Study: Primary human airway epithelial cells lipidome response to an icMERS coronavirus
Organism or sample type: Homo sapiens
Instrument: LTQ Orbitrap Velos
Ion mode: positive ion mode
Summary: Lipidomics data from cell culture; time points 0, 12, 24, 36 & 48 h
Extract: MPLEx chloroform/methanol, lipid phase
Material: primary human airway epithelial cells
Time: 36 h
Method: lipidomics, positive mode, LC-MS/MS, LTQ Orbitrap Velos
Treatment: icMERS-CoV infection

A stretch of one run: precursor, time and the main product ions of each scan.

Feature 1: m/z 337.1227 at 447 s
+++, 30-100%: m/z 259.0631, 279.0666, 319.1895, 337.1191
++, 5-30%: m/z 91.1163, 203.1660, 216.1174, 231.1182, 261.2373, 309.1180, 320.1753
+, 0-5%: m/z 145.1548, 215.1103, 277.1583

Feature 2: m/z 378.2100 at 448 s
+++, 30-100%: m/z 360.2509, 361.1678
++, 5-30%: m/z 97.0929, 99.1278, 101.1297, 111.0696, 115.0777, 123.1498, 248.1559, 294.1566, 318.3448, 332.2929, 342.1737, 343.1400

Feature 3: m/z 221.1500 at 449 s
+++, 30-100%: m/z 149.0217, 203.1203
++, 5-30%: m/z 99.0004, 117.1065, 161.0700, 163.1185, 165.1648, 175.1770, 177.1869, 179.0245, 193.1589
+, 0-5%: m/z 133.1268, 143.0499, 151.1033

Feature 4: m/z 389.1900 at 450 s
+++, 30-100%: m/z 105.0700, 106.0733, 333.1917
++, 5-30%: m/z 107.0767, 283.1580, 304.2019, 315.1816
+, 0-5%: m/z 243.1505, 288.1946

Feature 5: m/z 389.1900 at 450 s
+++, 30-100%: m/z 105.0449, 106.0757, 282.1075, 283.1059, 333.2018
++, 5-30%: m/z 107.1268, 127.0044, 264.0423, 265.1760, 266.2235, 267.1208, 281.1116, 371.2654, 372.3430

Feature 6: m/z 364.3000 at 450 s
+++, 30-100%: m/z 149.0251, 244.1142, 277.1916, 280.1288, 280.1662, 318.1823, 336.1920, 346.2497
++, 5-30%: m/z 101.0602, 105.0334, 257.2955, 306.1837, 332.3363, 346.2066

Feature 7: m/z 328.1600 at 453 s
+++, 30-100%: m/z 245.2047, 310.2188, 311.2798
++, 5-30%: m/z 208.1575, 244.1482, 251.1659, 252.0116, 254.2198, 265.2622, 268.2748, 282.2972, 283.2611, 284.2342, 298.1088

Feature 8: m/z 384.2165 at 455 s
+++, 30-100%: m/z 366.2942, 367.2336, 384.2166
++, 5-30%: m/z 257.1190, 264.1628, 283.1423, 321.3111, 325.2109, 326.2077, 339.2774, 348.1927, 349.1696, 356.1832, 365.3609

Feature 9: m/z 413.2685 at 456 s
+++, 30-100%: m/z 88.0896, 353.2539, 395.2866, 396.2757
++, 5-30%: m/z 105.1448, 227.1241, 255.2543, 293.2851, 297.2452, 325.2222, 326.2839, 339.2832, 355.3037, 377.4411

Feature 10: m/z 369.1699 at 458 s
+++, 30-100%: m/z 105.0322
++, 5-30%: m/z 233.0642, 249.0848, 263.0970, 281.0538, 295.2665, 309.2470, 351.2131
+, 0-5%: m/z 119.0600, 185.0637, 311.2619, 333.2611, 352.2296

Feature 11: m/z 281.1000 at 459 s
+++, 30-100%: m/z 263.1754
++, 5-30%: m/z 97.0836, 105.0413, 119.0492, 159.2032, 161.1537, 221.1751, 223.0839, 239.0932, 245.2965
+, 0-5%: m/z 137.1812, 145.1255, 253.3105, 264.0903

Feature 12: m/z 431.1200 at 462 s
+++, 30-100%: m/z 431.1245
++, 5-30%: m/z 386.0956, 387.0982
+, 0-5%: m/z 193.0498, 194.0530, 195.0554, 342.0693, 343.0713, 359.0760, 360.0804, 361.0826, 385.0922, 404.1066, 405.1088

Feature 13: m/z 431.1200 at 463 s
+++, 30-100%: m/z 386.1628, 387.1784
++, 5-30%: m/z 320.9651, 342.1711, 343.2009, 385.1884, 413.4625
+, 0-5%: m/z 319.0719, 341.1499

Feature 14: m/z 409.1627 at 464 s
+++, 30-100%: m/z 132.0972, 392.4111
++, 5-30%: m/z 225.1266, 308.2603, 309.2232, 310.3834, 326.1680, 336.2319, 350.2594, 352.2169, 357.3867, 374.3702, 391.3072, 393.3026

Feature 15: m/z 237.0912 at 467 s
+++, 30-100%: m/z 105.0048, 191.0590, 209.0816, 219.1219
++, 5-30%: m/z 113.1053, 114.0347, 115.0951, 117.0386, 159.0750, 177.1189, 179.1202, 193.1127, 195.1266
+, 0-5%: m/z 181.1968

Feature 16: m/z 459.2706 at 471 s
+++, 30-100%: m/z 401.3059, 403.4044, 440.3652, 441.4693, 442.4119
++, 5-30%: m/z 255.3141, 328.7712, 341.2614, 361.4459, 373.2914, 387.8794, 424.4656, 431.4837, 437.2003

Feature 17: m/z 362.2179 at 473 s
+++, 30-100%: m/z 344.2433, 345.2491
++, 5-30%: m/z 97.0801, 99.0459, 101.0526, 111.0909, 113.1400, 123.0750, 157.0471, 279.2508, 302.2311, 326.2933
+, 0-5%: m/z 295.3650, 320.3074

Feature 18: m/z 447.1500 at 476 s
+++, 30-100%: m/z 402.2790, 430.1859
++, 5-30%: m/z 401.3228, 429.3874, 431.1255

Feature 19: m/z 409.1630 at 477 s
+++, 30-100%: m/z 308.1843, 309.1858, 390.2882, 391.2527, 392.3029
++, 5-30%: m/z 292.2553, 293.1960, 306.2136, 307.2868, 333.1508, 349.2156, 351.2634, 363.2469, 364.2689

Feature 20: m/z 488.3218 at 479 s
+++, 30-100%: m/z 327.3133, 401.3696, 470.2476, 471.2116
++, 5-30%: m/z 376.3440, 386.4106, 425.3602, 428.4427, 429.4312, 430.3884, 442.2113, 443.3296, 444.2577, 453.2692

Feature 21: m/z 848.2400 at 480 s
+++, 30-100%: m/z 813.3610
++, 5-30%: m/z 564.3619, 566.3751, 761.5520, 831.0873
+, 0-5%: m/z 663.7039, 790.7706, 812.4613, 814.1228

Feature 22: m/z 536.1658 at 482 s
+++, 30-100%: m/z 149.0450, 281.0514, 299.0620, 415.0368
++, 5-30%: m/z 167.0555, 221.0846, 223.0637, 239.0948, 326.9659, 341.0181, 344.9765, 359.0290
+, 0-5%: m/z 225.0432

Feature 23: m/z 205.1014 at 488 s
+++, 30-100%: m/z 137.0089, 145.0631, 149.1716, 177.1226, 187.0588
++, 5-30%: m/z 121.1157, 133.0845, 144.1362, 147.1666, 159.0364, 161.1740, 163.9832, 169.1392, 200.2031

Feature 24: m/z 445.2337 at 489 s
+++, 30-100%: m/z 429.1660
++, 5-30%: m/z 241.1623, 287.0754, 305.2523, 387.4086, 409.3917, 427.2200, 428.3029
+, 0-5%: m/z 266.1136, 292.2002, 307.2080, 309.1189, 401.2358

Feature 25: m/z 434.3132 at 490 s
+++, 30-100%: m/z 376.2598, 434.3112
++, 5-30%: m/z 105.0699, 106.0731, 106.8857, 202.0950, 361.8737

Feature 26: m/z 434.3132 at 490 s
+++, 30-100%: m/z 376.2853, 389.2210
++, 5-30%: m/z 388.2460, 416.3442, 417.2807
+, 0-5%: m/z 377.0999, 392.3394, 399.2730, 402.2218

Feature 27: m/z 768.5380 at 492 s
+++, 30-100%: m/z 393.3038, 408.4354, 441.2741, 461.5149, 486.3955, 567.0316, 691.3848, 709.2098, 751.5129
++, 5-30%: m/z 173.1228, 193.8110, 381.3428, 473.3472, 534.2015

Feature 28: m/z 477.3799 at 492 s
+++, 30-100%: m/z 102.0873, 376.3055
++, 5-30%: m/z 377.2230
+, 0-5%: m/z 378.2537, 459.3350, 460.2291

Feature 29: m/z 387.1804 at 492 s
+++, 30-100%: m/z 105.0700, 106.0734

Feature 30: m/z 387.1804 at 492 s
+++, 30-100%: m/z 105.0620, 106.0625, 281.0824, 282.0977
++, 5-30%: m/z 119.0168, 126.9841, 127.9650, 145.1198, 233.0898, 246.0536, 263.0684, 264.1009, 265.0484, 266.1169

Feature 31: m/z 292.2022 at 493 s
+++, 30-100%: m/z 209.1409, 274.3130, 275.2048
++, 5-30%: m/z 210.0080, 218.1549, 232.0351, 236.1076, 246.0904, 257.2645, 264.2675, 273.2963
+, 0-5%: m/z 131.0042, 180.2027, 234.1649

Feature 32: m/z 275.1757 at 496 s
+++, 30-100%: m/z 219.1314
++, 5-30%: m/z 218.2495, 229.1736, 257.1831
+, 0-5%: m/z 215.2009, 233.2001

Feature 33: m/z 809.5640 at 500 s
+++, 30-100%: m/z 432.6610, 434.3055, 605.7162, 649.6282, 750.1328, 791.5347, 801.0415
++, 5-30%: m/z 416.3109, 431.1829, 529.3612, 599.1970, 624.6007, 773.1149, 792.5178

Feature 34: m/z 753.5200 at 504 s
+++, 30-100%: m/z 376.2586, 377.2630, 378.2655
++, 5-30%: m/z 291.1807, 398.2417
+, 0-5%: m/z 93.0658, 110.8613, 183.7774, 400.3520, 439.1374, 640.7161, 652.5424, 721.8779, 732.3168

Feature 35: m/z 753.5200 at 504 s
+++, 30-100%: m/z 376.3262, 377.3083, 378.3047

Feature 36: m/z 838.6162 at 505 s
+++, 30-100%: m/z 120.9662, 207.9983
++, 5-30%: m/z 106.8845, 110.0212, 302.1785, 307.3242, 356.1351, 538.1682, 545.8425, 574.5654, 593.3563, 602.5110, 631.5601, 698.9994

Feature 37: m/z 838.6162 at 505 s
+++, 30-100%: m/z 207.9973, 631.6873, 653.7015, 740.8027, 751.6051
++, 5-30%: m/z 530.3693, 556.4095, 671.6901, 752.4149, 794.4871, 803.7274, 821.6497, 829.6033, 838.6132

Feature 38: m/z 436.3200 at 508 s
+++, 30-100%: m/z 377.3019
++, 5-30%: m/z 376.2922, 378.3011, 418.2990, 419.3153

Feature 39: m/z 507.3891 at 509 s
+++, 30-100%: m/z 132.0599
++, 5-30%: m/z 376.2232, 449.2820, 489.3499, 490.3482
+, 0-5%: m/z 377.1698, 420.3669, 447.2688, 456.4063, 463.3313

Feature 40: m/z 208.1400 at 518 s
+++, 30-100%: m/z 153.1055, 166.9895, 180.1242, 190.0771
++, 5-30%: m/z 91.1116, 126.1405, 135.1653, 138.0312, 152.1107, 162.2069, 163.1169, 166.0478
+, 0-5%: m/z 151.0698, 171.0870

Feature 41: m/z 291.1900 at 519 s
+++, 30-100%: m/z 209.1380, 273.2213, 274.2571
++, 5-30%: m/z 149.0587, 169.1403, 203.1894, 218.2188, 231.1916, 233.1497, 245.2337, 249.2317, 255.2394, 263.2896, 272.1246

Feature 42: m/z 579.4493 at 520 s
+++, 30-100%: m/z 144.0789, 204.1156, 519.4470
++, 5-30%: m/z 143.0684, 203.1267, 521.1888, 561.4120, 562.3915
+, 0-5%: m/z 570.8314

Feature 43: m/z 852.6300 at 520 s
+++, 30-100%: m/z 237.0760, 429.1183, 621.1605

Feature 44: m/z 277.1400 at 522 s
+++, 30-100%: m/z 149.0234
++, 5-30%: m/z 149.0598, 175.0754, 203.0703, 221.0811, 249.2212, 277.1413
+, 0-5%: m/z 105.0336, 231.2097

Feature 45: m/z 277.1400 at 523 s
+++, 30-100%: m/z 149.0022, 203.0605, 205.0401
++, 5-30%: m/z 221.0627, 231.1616, 249.2462, 259.1759
+, 0-5%: m/z 175.1498, 177.1212, 241.1836

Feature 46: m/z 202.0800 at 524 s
+++, 30-100%: m/z 142.1761, 184.2117, 185.1858
++, 5-30%: m/z 143.1313, 144.8604, 159.1950, 160.0996, 161.0149
+, 0-5%: m/z 158.1537, 183.2337, 200.2305

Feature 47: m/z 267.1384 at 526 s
+++, 30-100%: m/z 147.0277, 249.1110
++, 5-30%: m/z 149.0911, 209.0706, 211.1601, 221.1930, 231.1414, 235.1660, 239.1718
+, 0-5%: m/z 105.1209, 123.1434, 169.0556, 189.1942, 207.1970

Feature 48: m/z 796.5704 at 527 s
+++, 30-100%: m/z 421.2888, 512.3794, 605.7122, 698.6533, 760.3939, 761.4673, 768.5129, 778.6117, 779.4385
++, 5-30%: m/z 513.3681, 611.7029, 649.3573, 668.5608, 736.6746

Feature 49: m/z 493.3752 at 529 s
+++, 30-100%: m/z 118.0509
++, 5-30%: m/z 376.3465, 377.3683, 378.3270, 433.2195, 475.3193, 476.2296
+, 0-5%: m/z 116.1212, 434.2947, 435.3005, 461.2336

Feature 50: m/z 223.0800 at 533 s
+++, 30-100%: m/z 105.0427, 205.1115
++, 5-30%: m/z 145.0655, 147.1384, 165.1038, 167.0852, 177.1079, 181.1714, 187.1506, 195.1588, 204.1663, 207.0854
+, 0-5%: m/z 149.1450, 151.0829

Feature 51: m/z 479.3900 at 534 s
+++, 30-100%: m/z 102.1090, 103.0871, 461.2426
++, 5-30%: m/z 104.1351, 376.3249, 377.3463, 378.3586, 379.2588, 419.2624, 421.2919, 444.3310, 462.2800
+, 0-5%: m/z 435.4016, 443.2824

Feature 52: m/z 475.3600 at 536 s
+++, 30-100%: m/z 100.1123, 376.2601
++, 5-30%: m/z 475.3646

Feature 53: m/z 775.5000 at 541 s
+++, 30-100%: m/z 398.2415, 399.2448, 400.2476

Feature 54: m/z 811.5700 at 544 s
+++, 30-100%: m/z 207.9980
++, 5-30%: m/z 120.9658, 209.0033, 235.0590, 604.5366, 626.5242, 724.4901
+, 0-5%: m/z 159.9774, 257.3229, 260.1470, 376.2531, 516.1682, 723.4963, 754.2872

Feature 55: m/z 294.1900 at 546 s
+++, 30-100%: m/z 209.2283, 210.1795, 211.0504, 276.2250
++, 5-30%: m/z 175.1627, 220.2606, 235.2041, 275.2999, 277.2240, 279.9271
+, 0-5%: m/z 157.1385, 219.1647, 232.2592, 248.1864

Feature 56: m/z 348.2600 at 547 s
+++, 30-100%: m/z 292.2011, 306.3051, 330.2059, 331.1783
++, 5-30%: m/z 199.2121, 228.0446, 264.2162, 268.9318, 272.9946, 307.1096, 313.2637, 316.1622, 320.2890
+, 0-5%: m/z 285.0657

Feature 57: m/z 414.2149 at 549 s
+++, 30-100%: m/z 396.2440, 397.3201
++, 5-30%: m/z 327.3284, 340.2606, 351.3141, 354.2225, 355.2231, 356.2677, 369.2413, 370.2804, 376.3296, 378.4275, 379.3028, 395.4142

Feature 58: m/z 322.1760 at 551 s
+++, 30-100%: m/z 304.2493
++, 5-30%: m/z 219.1341, 220.1801, 223.2062, 238.1651, 248.1617, 268.2122, 278.1888, 280.1006, 285.3150, 286.2709, 287.2241, 303.2464, 305.2870

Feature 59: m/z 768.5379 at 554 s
+++, 30-100%: m/z 412.0944, 681.3450, 725.5333, 733.3622, 750.8707, 751.6455, 752.5599, 753.3824
++, 5-30%: m/z 221.1796, 485.4384, 721.4209, 740.9661

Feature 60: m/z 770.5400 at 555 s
+++, 30-100%: m/z 217.2557, 441.3160, 515.2742, 629.7069, 631.5695, 683.6765, 685.4495, 700.0441, 710.2557, 712.7888, 735.1434, 735.7502, 752.5778, 753.5592

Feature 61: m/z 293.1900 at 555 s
+++, 30-100%: m/z 209.2244, 257.2509, 275.2525
++, 5-30%: m/z 165.0619, 167.1758, 210.1939, 233.1930, 235.1725, 236.1180, 251.0660, 265.3074
+, 0-5%: m/z 219.1416, 247.2901, 276.2902

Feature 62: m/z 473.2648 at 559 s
+++, 30-100%: m/z 415.3482, 454.5103, 455.4374, 456.2428
++, 5-30%: m/z 369.3243, 371.3677, 374.4137, 386.2154, 399.3565, 413.3493, 417.3679, 428.4202, 429.2119, 437.3378

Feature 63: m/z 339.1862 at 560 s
+++, 30-100%: m/z 321.2433
++, 5-30%: m/z 105.0540, 217.1864, 219.1243, 279.2412, 281.2992, 293.2340, 303.2051, 311.1512, 322.1790
+, 0-5%: m/z 233.2946, 261.1627, 295.2120, 307.1875

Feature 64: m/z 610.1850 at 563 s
+++, 30-100%: m/z 355.0705
++, 5-30%: m/z 149.0451, 167.0558, 221.0846, 239.0951, 281.0515, 285.0101, 299.0622, 400.9850, 415.0371, 418.9958
+, 0-5%: m/z 344.9777

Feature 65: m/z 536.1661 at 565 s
+++, 30-100%: m/z 149.0450, 281.0512, 299.0619, 415.0367
++, 5-30%: m/z 167.0555, 221.0842, 223.0637, 239.0948, 341.0179, 344.9765, 359.0286
+, 0-5%: m/z 225.0429, 326.9654

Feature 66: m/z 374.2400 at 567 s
+++, 30-100%: m/z 356.2013, 357.2032
++, 5-30%: m/z 252.2075, 256.1567, 279.2607, 289.2708, 314.1784, 318.2637, 329.2373, 330.2796, 332.2966, 339.3353, 341.3651, 358.2750

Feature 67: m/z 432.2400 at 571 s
+++, 30-100%: m/z 387.1703, 414.2669, 415.2390
++, 5-30%: m/z 210.9742, 267.1417, 318.9897, 320.9901, 322.9662, 330.0533, 343.9539, 369.2538, 374.2335, 397.1037
+, 0-5%: m/z 331.2412

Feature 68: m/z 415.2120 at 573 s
+++, 30-100%: m/z 119.0558, 120.0509
++, 5-30%: m/z 127.1265, 280.3024, 295.1711, 296.1355, 398.3059, 399.2981
+, 0-5%: m/z 91.1146, 133.0391, 277.1834, 278.1325, 381.3227, 397.2701

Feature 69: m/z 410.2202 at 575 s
+++, 30-100%: m/z 309.1947, 392.2892, 393.2114
++, 5-30%: m/z 156.1751, 254.1858, 308.2090, 326.2153, 327.2339, 336.2520, 349.2168, 352.2814, 375.2751, 376.4097, 391.3439

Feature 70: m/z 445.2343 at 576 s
+++, 30-100%: m/z 427.2495, 429.0883
++, 5-30%: m/z 325.2115, 428.1679
+, 0-5%: m/z 279.1789, 309.1923, 341.0944, 371.2122, 385.1909, 387.2393, 436.8313

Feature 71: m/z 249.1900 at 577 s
+++, 30-100%: m/z 231.1506
++, 5-30%: m/z 109.1200, 127.0427, 132.1342, 135.0682, 149.0892, 175.1518, 189.1881, 191.1259, 193.1381, 203.1368, 231.9201
+, 0-5%: m/z 179.1657, 221.2625

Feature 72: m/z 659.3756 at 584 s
+++, 30-100%: m/z 283.2873, 321.3957, 377.3934, 585.5531, 599.3733, 601.4049, 641.5257
++, 5-30%: m/z 247.1681, 265.2544, 527.3437, 615.1321, 623.3298, 631.7205, 642.5056

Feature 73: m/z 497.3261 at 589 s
+++, 30-100%: m/z 197.0573, 245.0938, 301.1578, 401.2098, 410.2201
++, 5-30%: m/z 97.0051, 106.8843, 149.0358, 189.0307, 241.0624, 400.3336, 419.2201, 436.4386, 460.7121

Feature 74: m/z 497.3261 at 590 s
+++, 30-100%: m/z 401.3819, 410.2807, 419.2595, 439.3019, 465.2195, 479.3471
++, 5-30%: m/z 367.2984, 409.3891, 437.1096, 441.2225, 447.3021, 461.2773, 467.2679, 480.2834

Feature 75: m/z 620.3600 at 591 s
+++, 30-100%: m/z 129.0547, 149.0236, 193.0498, 201.1122, 202.1156, 403.2231, 577.1339
++, 5-30%: m/z 111.0442, 183.1017, 203.1172, 330.1629, 331.1655, 402.2209, 603.3287

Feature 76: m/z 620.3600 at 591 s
+++, 30-100%: m/z 603.4222
++, 5-30%: m/z 193.0155, 577.1993, 602.4825
+, 0-5%: m/z 531.4051

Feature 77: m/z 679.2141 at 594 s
+++, 30-100%: m/z 540.5087, 567.4538, 619.3918, 660.5731, 661.4468
++, 5-30%: m/z 413.1474, 428.3685, 559.4120, 565.3159, 591.1559, 603.4255, 635.5666, 651.6381, 662.5338

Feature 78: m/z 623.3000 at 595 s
+++, 30-100%: m/z 579.2281
++, 5-30%: m/z 193.0387, 194.1049, 565.4898, 578.2852, 580.3563, 605.3923, 606.4562
+, 0-5%: m/z 195.2067, 535.4331, 563.3059

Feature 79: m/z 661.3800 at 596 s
+++, 30-100%: m/z 599.1531, 643.3517
++, 5-30%: m/z 321.1466, 385.3038, 395.1238, 429.2400, 531.3127, 557.4795, 601.2774, 603.1600, 617.0635, 625.3026, 644.0592, 644.6667

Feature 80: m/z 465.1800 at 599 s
+++, 30-100%: m/z 387.2311, 409.1415, 433.1858
++, 5-30%: m/z 377.2670
+, 0-5%: m/z 331.1794, 433.8938, 447.2585, 448.1500

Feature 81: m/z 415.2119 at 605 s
+++, 30-100%: m/z 119.0749, 295.1259
++, 5-30%: m/z 126.9853, 247.0588, 277.1246, 279.0897, 397.2791
+, 0-5%: m/z 133.0100, 261.1732

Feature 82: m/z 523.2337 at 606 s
+++, 30-100%: m/z 465.2666, 505.2365
++, 5-30%: m/z 349.2128, 393.2463, 403.2107, 421.2479, 435.8841, 447.3495, 463.3323, 464.5024, 479.0092, 493.3527, 504.6127, 506.3601

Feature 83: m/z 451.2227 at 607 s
+++, 30-100%: m/z 387.2158, 395.2016, 433.2462
++, 5-30%: m/z 268.2097, 363.3597, 376.3873, 377.3653, 378.4541, 391.2856, 406.3372, 415.4080, 434.2755
+, 0-5%: m/z 388.0572, 393.3305

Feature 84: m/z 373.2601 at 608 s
+++, 30-100%: m/z 317.1523, 355.2355, 356.2783
++, 5-30%: m/z 251.0123, 299.2476, 313.2617, 315.1815, 326.2360, 327.2640, 337.2235
+, 0-5%: m/z 233.1501, 253.3148, 341.2659, 345.1989

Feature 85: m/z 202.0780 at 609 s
+++, 30-100%: m/z 142.0556, 184.1711
++, 5-30%: m/z 141.1575, 159.1519, 160.1071, 161.1058, 174.2021, 185.1589
+, 0-5%: m/z 114.1539, 144.1640, 157.1833, 179.0196, 183.1259, 200.2097

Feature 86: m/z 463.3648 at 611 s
+++, 30-100%: m/z 376.2600, 407.1018
++, 5-30%: m/z 190.9687, 202.0748, 226.7762, 229.8591, 265.0161, 293.0300, 327.2565, 351.0398, 390.2745, 396.3203, 433.1403, 446.1771

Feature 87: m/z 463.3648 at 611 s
+++, 30-100%: m/z 376.2987, 407.1286
++, 5-30%: m/z 390.3990, 445.3532, 446.2118
+, 0-5%: m/z 405.3236

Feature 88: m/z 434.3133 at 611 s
+++, 30-100%: m/z 350.1317, 352.1476, 376.2590, 378.0937, 398.3120
++, 5-30%: m/z 97.0646, 98.9845, 117.0101, 268.0549, 350.2456, 380.3029, 381.3177, 416.2955, 434.3071

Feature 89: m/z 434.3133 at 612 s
+++, 30-100%: m/z 398.3327, 416.3319
++, 5-30%: m/z 280.1624, 363.3785, 374.1805, 376.3091, 378.1922, 381.3568, 399.3743, 417.1418
+, 0-5%: m/z 266.0627, 279.1459, 322.0970, 389.3966

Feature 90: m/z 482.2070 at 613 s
+++, 30-100%: m/z 465.3436
++, 5-30%: m/z 422.3356, 447.3092, 463.3661, 464.3318
+, 0-5%: m/z 423.1716, 424.2976, 425.2694

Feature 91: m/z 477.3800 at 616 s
+++, 30-100%: m/z 102.1019, 376.3595
++, 5-30%: m/z 377.3505, 378.4180, 390.3170, 417.3188, 419.3359, 459.3341, 460.3493
+, 0-5%: m/z 370.2904, 458.3686
